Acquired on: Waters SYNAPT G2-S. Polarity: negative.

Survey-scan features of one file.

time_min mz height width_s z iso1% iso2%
5.44 215.037 2.5e2 32 - - -
5.50 385.167 1.8e3 25 1 16 -
5.50 181.086 1.0e3 36 - - -
5.50 283.049 7.0e2 32 - - -
5.50 186.929 3.7e2 56 - - -
5.58 513.175 1.4e3 13 - - -
5.58 447.191 9.4e2 20 - - -
5.58 151.923 8.2e2 65 - - -
5.58 134.060 6.5e2 16 - - -
5.58 207.102 3.8e2 28 - - -
5.58 254.917 3.4e2 45 - - -
5.64 267.123 1.3e3 17 - - -
5.72 461.194 1.7e3 17 - - -
5.72 451.121 1.1e3 37 - - -
5.78 453.138 1.8e3 25 - - -
5.78 229.144 1.3e3 52 - - -
5.83 423.128 1.5e3 24 - - -
5.91 445.170 1.7e3 29 - - -
5.91 391.159 1.4e3 33 - - -
5.91 283.156 6.9e2 49 - - -
5.91 117.929 3.9e2 40 - - -
5.97 429.138 1.8e3 22 - - -
5.97 471.182 1.5e3 58 - - -
5.97 733.244 1.5e3 29 - - -
5.97 428.201 1.1e3 25 - - -
5.97 245.139 1.1e3 49 - - -
5.97 315.126 8.9e2 36 - - -
5.97 284.150 8.5e2 37 - - -
6.05 237.113 1.9e3 22 - - -
6.05 641.188 1.7e3 24 - - -
6.05 677.238 1.5e3 24 - - -
6.05 348.148 1.4e3 32 - - -
6.05 443.154 1.1e3 44 - - -
6.05 485.200 1.1e3 37 - - -
6.05 523.214 8.4e2 17 - - -
6.05 499.178 8.2e2 28 - - -
6.05 303.145 5.3e2 42 - - -
6.11 456.168 1.6e3 17 - - -
6.11 457.170 1.2e3 36 - - -
6.11 479.153 8.3e2 42 - - -
6.11 451.199 6.0e2 20 - - -
6.19 421.151 1.6e3 20 - - -
6.19 433.150 1.3e3 17 - - -
6.19 193.088 8.4e2 25 - - -
6.25 359.134 1.7e3 20 - - -
6.25 793.374 1.7e3 24 - - -
6.25 449.237 1.6e3 78 - - -
6.25 521.237 1.4e3 34 - - -
6.25 245.079 1.2e3 34 - - -
6.25 327.180 6.0e2 37 - - -
6.31 503.248 1.8e3 41 - - -
6.31 447.186 1.4e3 24 - - -
6.31 360.147 9.1e2 17 - - -
6.31 399.200 7.1e2 78 - - -
6.39 436.143 1.6e3 25 - - -
6.39 535.310 1.2e3 33 - - -
6.39 525.230 1.2e3 37 - - -
6.39 362.163 1.1e3 58 - - -
6.45 348.184 8.0e2 33 - - -
6.53 501.233 1.5e3 46 - - -
6.53 497.161 1.5e3 54 - - -
6.53 545.261 9.6e2 42 - - -
6.53 472.224 8.8e2 58 - - -
6.59 423.164 1.9e3 46 - - -
6.59 281.175 1.9e3 20 - - -
6.59 103.004 1.7e3 42 - - -
6.59 497.237 1.4e3 90 - - -
6.59 487.218 1.4e3 41 - - -
6.59 157.014 1.3e3 42 - - -
6.59 467.225 1.2e3 73 - - -
6.59 301.165 1.2e3 17 - - -
6.59 482.184 1.1e3 29 - - -
6.59 362.199 1.0e3 20 - - -
6.59 131.035 9.0e2 20 - - -
6.59 360.183 7.6e2 29 - - -
6.68 237.111 1.8e3 29 - - -
6.68 367.211 1.7e3 61 - - -
6.68 296.186 1.6e3 25 - - -
6.68 414.183 1.3e3 33 - - -
6.68 376.178 1.2e3 20 - - -
6.68 447.164 9.5e2 45 - - -
6.68 325.164 9.1e2 25 - - -
6.73 391.232 1.9e3 17 - - -
6.73 475.252 1.5e3 46 - - -
6.73 315.180 1.5e3 29 - - -
6.73 481.168 1.0e3 24 - - -
6.79 285.170 1.5e3 86 - - -
6.79 441.247 1.2e3 36 - - -
6.79 453.247 1.0e3 58 - - -
6.79 403.232 9.3e2 41 - - -
6.79 239.164 9.0e2 66 - - -
6.79 375.201 7.7e2 70 - - -
6.88 351.179 1.6e3 13 - - -
6.88 485.273 1.6e3 22 - - -
6.88 353.196 7.9e2 46 - - -
6.88 505.206 7.0e2 37 - - -
6.94 329.196 1.3e3 63 - - -
6.94 502.265 9.8e2 25 - - -
6.94 402.195 8.2e2 37 - - -
6.94 257.174 7.6e2 29 - - -
6.94 475.289 7.2e2 37 - - -
7.02 517.299 1.9e3 49 1 50 -
7.02 499.253 1.7e3 58 - - -
7.02 341.196 1.5e3 24 - - -
7.02 427.232 1.3e3 46 - - -
7.02 379.193 1.3e3 20 - - -
7.02 501.267 1.3e3 66 - - -
7.02 311.186 1.2e3 57 - - -
7.02 325.201 1.1e3 49 - - -
7.02 487.288 9.5e2 41 - - -
7.02 323.185 8.6e2 57 - - -
7.02 371.243 8.1e2 66 - - -
7.02 313.201 7.7e2 61 - - -
7.02 130.966 7.5e2 57 - - -
7.02 458.245 7.0e2 29 - - -
7.02 439.232 6.5e2 41 - - -
7.08 493.242 1.9e3 25 - - -
7.08 483.220 1.8e3 70 - - -
7.08 405.227 1.6e3 12 - - -
7.08 503.284 1.2e3 36 - - -
7.08 543.277 9.6e2 29 - - -
7.08 477.267 8.6e2 41 - - -
7.16 419.264 1.5e3 17 - - -
7.16 283.154 1.1e3 41 - - -
7.16 337.164 1.1e3 42 - - -
7.16 489.233 1.0e3 61 - - -
7.16 455.263 9.5e2 45 - - -
7.16 449.129 9.1e2 45 - - -
7.16 327.216 7.1e2 29 - - -
7.16 365.196 5.3e2 32 - - -
7.22 503.320 1.9e3 32 - - -
7.22 513.304 1.9e3 17 - - -
7.22 239.084 1.6e3 37 2 35 -
7.22 355.247 1.5e3 37 - - -
7.22 471.112 1.2e3 20 1 46 -
7.22 401.197 1.1e3 20 - - -
7.22 343.211 1.0e3 33 - - -
7.22 417.247 8.3e2 45 - - -
7.22 339.216 7.3e2 29 - - -
7.22 431.264 6.3e2 20 - - -
7.27 333.191 1.9e3 24 - - -
7.27 457.242 1.5e3 54 - - -
7.27 347.170 1.5e3 24 - - -
7.27 357.191 1.5e3 29 - - -
7.27 353.232 1.4e3 42 - - -
7.27 459.258 1.0e3 25 - - -
7.27 351.216 8.0e2 57 - - -
7.27 529.299 8.0e2 37 - - -
7.27 489.306 6.6e2 33 - - -
7.27 571.312 5.2e2 44 - - -
7.35 447.259 1.8e3 35 - - -
7.35 307.154 1.5e3 29 - - -
7.35 567.276 1.5e3 53 - - -
7.35 469.243 1.4e3 24 - - -
7.35 277.142 1.2e3 35 - - -
7.35 523.253 1.2e3 17 - - -
7.35 457.279 1.1e3 25 - - -
7.35 321.168 8.7e2 17 - - -
7.35 275.126 8.3e2 32 - - -
7.35 537.266 7.7e2 57 - - -
7.41 433.278 1.4e3 17 - - -
7.41 469.280 9.4e2 44 - - -
7.41 309.171 7.6e2 17 - - -
7.41 289.141 6.7e2 28 - - -
7.41 479.263 6.7e2 40 - - -
7.41 329.233 5.9e2 20 - - -
7.41 460.264 5.6e2 25 - - -
7.41 291.158 5.5e2 37 - - -
7.41 517.335 4.2e2 24 - - -
7.41 393.227 4.1e2 32 - - -
7.41 101.941 4.0e2 60 - - -
7.49 225.069 1.8e3 28 - - -
7.49 269.175 1.2e3 17 - - -
7.49 383.206 1.0e3 17 - - -
7.49 471.296 6.2e2 28 - - -
7.49 458.282 6.2e2 17 - - -
7.49 525.267 4.4e2 36 - - -
7.49 498.275 3.0e2 36 - - -
7.55 593.367 1.5e3 28 - - -
7.55 377.233 1.2e3 28 - - -
7.55 358.169 1.2e3 12 - - -
7.55 505.337 1.1e3 28 - - -
7.55 461.273 8.7e2 33 - - -
7.55 372.210 6.3e2 20 - - -
7.55 295.156 4.9e2 24 - - -
7.55 251.166 2.6e2 28 - - -
7.63 209.154 1.9e3 17 - - -
7.63 361.222 1.5e3 32 - - -
7.63 347.206 1.2e3 33 - - -
7.63 481.279 9.3e2 49 - - -
7.63 351.179 7.5e2 20 - - -
7.63 483.295 7.3e2 36 - - -
7.63 239.903 5.2e2 53 - - -
7.69 473.273 1.5e3 23 - - -
7.69 393.170 8.3e2 33 - - -
7.69 211.171 8.1e2 25 - - -
7.69 459.294 6.6e2 23 - - -
7.69 146.961 2.7e2 40 - - -
7.75 213.150 5.9e2 20 - - -
7.75 373.222 5.8e2 28 - - -
7.75 385.223 5.0e2 33 - - -
7.75 283.191 4.1e2 23 - - -
7.75 473.310 3.8e2 25 - - -
7.75 461.313 2.0e2 16 - - -
7.83 399.201 1.0e3 16 - - -
7.83 379.212 7.5e2 28 - - -
7.83 225.570 4.6e2 36 - - -
7.88 533.196 1.0e3 28 - - -
7.88 441.251 7.1e2 16 - - -
7.88 278.175 5.4e2 16 - - -
7.88 377.270 4.9e2 25 - - -
7.88 485.310 4.0e2 28 - - -
7.88 174.864 3.0e2 48 - - -
7.88 378.099 2.4e2 23 - - -
7.96 241.181 7.0e2 16 - - -
7.96 271.191 4.0e2 32 - - -
8.02 102.948 4.7e2 59 - - -
8.02 281.122 4.3e2 28 - - -
8.02 330.900 2.8e2 28 - - -
8.02 265.181 1.8e2 36 - - -
8.10 485.274 9.7e2 20 - - -
8.10 423.237 3.5e2 31 - - -
8.10 410.859 2.1e2 56 - - -
8.10 107.050 2.0e2 44 - - -
8.10 263.876 1.6e2 41 - - -
8.16 311.222 3.5e2 53 - - -
8.21 313.238 9.0e2 36 - - -
8.21 461.277 8.4e2 16 - - -
8.21 285.206 4.8e2 33 - - -
8.21 327.216 4.4e2 28 - - -
8.21 411.240 3.0e2 28 - - -
8.21 395.245 2.8e2 61 - - -
8.29 343.248 1.8e3 13 - - -
8.29 190.928 7.1e2 129 - - -
8.29 306.825 2.1e2 28 - - -
8.29 148.900 2.0e2 52 - - -
8.35 243.195 6.7e2 21 - - -
8.35 187.942 2.6e2 68 - - -
8.35 184.915 1.3e2 28 - - -
8.43 271.227 8.4e2 33 - - -
8.43 331.176 2.7e2 56 - - -
8.43 183.012 2.6e2 63 - - -
8.43 194.923 2.2e2 76 - - -
8.43 354.828 1.4e2 31 - - -
8.49 573.180 1.3e3 24 1 33 -
8.49 473.281 6.8e2 28 - - -
8.49 150.916 6.7e2 48 - - -
8.49 146.938 5.8e2 144 - - -
8.49 192.929 5.1e2 136 - - -
8.49 328.902 4.9e2 61 - - -
8.49 295.138 4.7e2 33 - - -
8.49 330.899 3.1e2 59 - - -
8.49 333.135 2.3e2 56 - - -
8.49 179.055 1.8e2 28 - - -
8.62 269.212 5.7e2 24 - - -
8.62 233.154 4.9e2 28 - - -
8.62 321.210 3.9e2 24 - - -
8.62 267.144 3.1e2 69 - - -
8.62 250.842 2.5e2 44 - - -
8.68 241.180 4.2e2 31 - - -
8.68 474.284 2.9e2 24 - - -
8.68 166.911 2.7e2 48 - - -
8.68 312.171 2.0e2 84 - - -
8.68 191.020 1.8e2 36 - - -
8.76 297.243 1.8e3 16 - - -
8.76 371.244 1.3e3 13 - - -
8.76 315.253 8.9e2 20 - - -
8.76 240.910 4.0e2 51 - - -
8.76 425.257 2.3e2 20 - - -
8.76 381.230 2.2e2 44 - - -
8.76 330.881 2.0e2 52 - - -
8.82 309.172 6.2e2 48 - - -
8.82 102.949 4.2e2 68 - - -
8.82 135.972 1.9e2 20 - - -
8.82 246.037 1.8e2 40 - - -
8.89 431.195 2.3e2 35 - - -
8.89 184.876 1.8e2 64 - - -
8.95 260.917 3.6e2 35 - - -
9.03 295.228 6.6e2 15 - - -
9.03 396.891 4.8e2 61 - - -
9.03 244.085 1.9e2 20 - - -
9.09 250.144 5.7e2 73 - - -
9.09 255.196 2.5e2 92 - - -
9.09 342.199 1.8e2 16 - - -
9.15 421.227 3.9e2 48 - - -
9.15 107.050 3.6e2 65 - - -
9.15 231.931 2.9e2 56 - - -
9.22 407.185 9.5e2 40 1 23 -
9.28 297.243 1.5e3 20 - - -
9.28 326.902 6.9e2 76 - - -
9.36 250.840 2.1e2 25 - - -
9.42 377.272 9.7e2 65 1 24 -
9.42 172.991 6.5e2 104 - - -
9.42 309.152 3.8e2 89 - - -
9.42 275.885 3.4e2 48 - - -
9.42 195.051 3.0e2 56 - - -
9.42 616.827 2.3e2 40 - - -
9.42 189.004 1.8e2 32 - - -
9.50 114.934 8.2e2 40 - - -
9.50 256.846 6.3e2 37 - - -
9.50 199.851 6.3e2 40 - - -
9.50 154.947 4.4e2 65 - - -
9.50 578.867 4.3e2 48 - - -
9.50 698.777 3.6e2 60 - - -
9.50 272.883 3.5e2 68 - - -
9.50 824.722 3.4e2 56 - - -
9.50 217.853 3.0e2 25 - - -
9.50 171.947 2.9e2 32 - - -
9.56 216.853 1.3e3 37 - - -
9.56 177.903 4.8e2 76 - - -
9.56 264.856 4.8e2 44 - - -
9.56 834.757 4.2e2 53 - - -
9.56 294.830 4.2e2 52 - - -
9.56 212.003 3.8e2 68 - - -
9.56 672.852 3.5e2 43 - - -
9.56 477.195 3.4e2 50 - - -
9.56 808.830 3.1e2 20 - - -
9.56 682.810 3.0e2 85 - - -
9.62 271.228 1.8e3 37 - - -
9.62 410.859 8.2e2 52 - - -
9.62 433.187 4.6e2 93 - - -
9.62 100.926 3.9e2 88 - - -
9.62 254.925 3.2e2 45 - - -
9.62 195.906 3.2e2 113 - - -
9.62 207.934 2.8e2 80 - - -
9.62 128.035 2.7e2 40 - - -
9.62 444.889 2.5e2 61 - - -
9.62 806.659 2.0e2 32 - - -
9.70 431.191 1.9e3 53 - - -
9.70 102.957 1.8e3 253 - - -
9.70 118.927 6.8e2 72 - - -
9.70 307.158 6.7e2 28 - - -
9.70 494.819 6.2e2 33 - - -
9.70 824.808 5.0e2 33 - - -
9.70 258.916 4.3e2 76 - - -
9.70 646.768 4.2e2 45 - - -
9.70 271.064 4.2e2 124 - - -
9.70 181.072 3.9e2 117 - - -
9.70 714.755 3.9e2 37 - - -
9.70 578.780 3.8e2 68 - - -
9.70 594.755 3.6e2 35 - - -
9.70 596.838 2.5e2 63 - - -
9.70 458.772 2.4e2 32 - - -
9.70 820.719 2.4e2 48 - - -
9.70 160.936 2.3e2 48 - - -
9.70 406.856 2.3e2 45 - - -
9.70 191.020 2.2e2 32 - - -
9.70 416.804 1.8e2 20 - - -
9.75 353.142 1.3e3 17 - - -
9.75 244.975 3.8e2 104 - - -
9.75 614.820 3.3e2 68 - - -
9.75 188.011 3.1e2 33 - - -
9.75 620.762 2.9e2 32 - - -
9.75 221.914 2.7e2 109 - - -
9.75 750.793 2.5e2 20 - - -
9.75 491.356 2.5e2 48 - - -
9.75 400.831 2.4e2 56 - - -
9.75 748.784 1.7e2 37 - - -
9.75 586.806 1.7e2 32 - - -
9.83 342.872 1.4e3 65 - - -
9.83 206.898 1.1e3 61 1 21 -
9.83 426.833 7.0e2 52 - - -
9.83 267.902 6.4e2 24 - - -
9.83 562.806 5.9e2 52 - - -
9.83 290.859 5.3e2 96 - - -
9.83 814.689 5.1e2 60 - - -
9.83 714.747 4.9e2 65 - - -
9.83 239.836 4.7e2 56 - - -
9.83 433.192 4.1e2 33 - - -
9.83 307.823 3.9e2 45 - - -
9.83 766.767 3.6e2 45 - - -
9.83 630.800 3.6e2 41 - - -
9.83 203.944 2.8e2 35 - - -
9.83 284.840 2.7e2 52 - - -
9.83 772.710 2.7e2 73 - - -
9.83 794.705 2.5e2 32 - - -
9.83 138.911 2.3e2 37 - - -
9.83 137.893 2.0e2 41 - - -
9.83 800.719 1.9e2 28 - - -
9.83 801.722 1.9e2 35 - - -
9.83 236.841 1.8e2 36 - - -
9.89 238.835 1.7e3 48 - - -
9.89 200.858 1.6e3 63 - - -
9.89 442.895 6.8e2 28 - - -
9.89 212.910 6.4e2 136 - - -
9.89 478.846 5.6e2 40 - - -
9.89 510.792 4.6e2 73 - - -
9.89 662.827 4.3e2 177 - - -
9.89 782.743 4.1e2 48 - - -
9.89 546.834 4.0e2 48 - - -
9.89 442.804 3.4e2 63 - - -
9.89 198.866 3.3e2 25 - - -
9.89 662.740 3.2e2 45 - - -
9.89 263.104 3.0e2 104 - - -
9.89 612.815 3.0e2 32 - - -
9.89 646.852 2.5e2 48 - - -
9.89 196.904 2.3e2 23 - - -
9.97 274.885 1.7e3 68 - - -
9.97 222.840 7.6e2 68 - - -
9.97 358.846 7.0e2 73 - - -
